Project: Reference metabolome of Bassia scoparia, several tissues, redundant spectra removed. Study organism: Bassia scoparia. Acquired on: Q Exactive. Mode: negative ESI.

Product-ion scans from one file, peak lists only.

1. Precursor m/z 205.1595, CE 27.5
#1 205.1596, Intensität 100
#2 189.1285, Intensität 2

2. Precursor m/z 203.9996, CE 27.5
#1 61.9883, Intensität 100
#2 59.0138, Intensität 12
#3 60.0171, Intensität 5

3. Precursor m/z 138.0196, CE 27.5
#1 138.0196, Intensität 100
#2 108.0217, Intensität 52

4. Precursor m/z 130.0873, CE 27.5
#1 130.0873, Intensität 100
#2 70.4294, Intensität 2
#3 93.8821, Intensität 1

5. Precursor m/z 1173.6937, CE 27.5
#1 495.1899, Intensität 100
#2 96.9600, Intensität 33
#3 256.9970, Intensität 29
#4 238.9864, Intensität 10
#5 496.1933, Intensität 8
#6 241.0021, Intensität 7
#7 111.0087, Intensität 5
#8 95.9523, Intensität 5

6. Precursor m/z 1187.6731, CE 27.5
#1 509.1687, Intensität 100
#2 256.9969, Intensität 29
#3 96.9600, Intensität 29
#4 238.9864, Intensität 9
#5 510.1723, Intensität 8
#6 241.0020, Intensität 6
#7 429.2122, Intensität 6
#8 111.0087, Intensität 5

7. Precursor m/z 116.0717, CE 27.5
#1 116.0717, Intensität 100
#2 73.0294, Intensität 95
#3 99.0089, Intensität 9
#4 99.9257, Intensität 7

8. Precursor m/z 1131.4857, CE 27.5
#1 1131.4854, Intensität 100
#2 969.4687, Intensität 97
#3 1011.4796, Intensität 83
#4 970.4722, Intensität 15
#5 161.0089, Intensität 15
#6 1012.4820, Intensität 13
#7 99.0074, Intensität 12
#8 117.0177, Intensität 12
#9 101.0229, Intensität 12
#10 469.3318, Intensität 11
#11 89.0231, Intensität 10
#12 583.3633, Intensität 10
#13 113.0229, Intensität 9
#14 85.0283, Intensität 9
#15 745.4153, Intensität 8
#16 807.4182, Intensität 7
#17 537.3578, Intensität 5
#18 627.3533, Intensität 5
#19 95.0125, Intensität 5
#20 119.0333, Intensität 4

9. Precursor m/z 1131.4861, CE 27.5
#1 1131.4855, Intensität 100
#2 969.4689, Intensität 97
#3 1011.4796, Intensität 85
#4 161.0091, Intensität 16
#5 970.4714, Intensität 15
#6 1012.4822, Intensität 12
#7 99.0075, Intensität 12
#8 117.0178, Intensität 12
#9 101.0230, Intensität 11
#10 469.3318, Intensität 10
#11 583.3638, Intensität 10
#12 89.0232, Intensität 10
#13 113.0230, Intensität 9
#14 85.0283, Intensität 9
#15 745.4159, Intensität 9
#16 807.4174, Intensität 7
#17 627.3542, Intensität 6
#18 537.3580, Intensität 5
#19 95.0126, Intensität 4

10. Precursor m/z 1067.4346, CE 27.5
#1 96.9600, Intensität 100
#2 79.9573, Intensität 9

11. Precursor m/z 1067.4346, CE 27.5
#1 96.9600, Intensität 100
#2 79.9573, Intensität 9

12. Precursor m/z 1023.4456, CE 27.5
#1 96.9600, Intensität 100
#2 79.9573, Intensität 7

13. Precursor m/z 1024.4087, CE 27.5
#1 96.9600, Intensität 100
#2 79.9573, Intensität 7
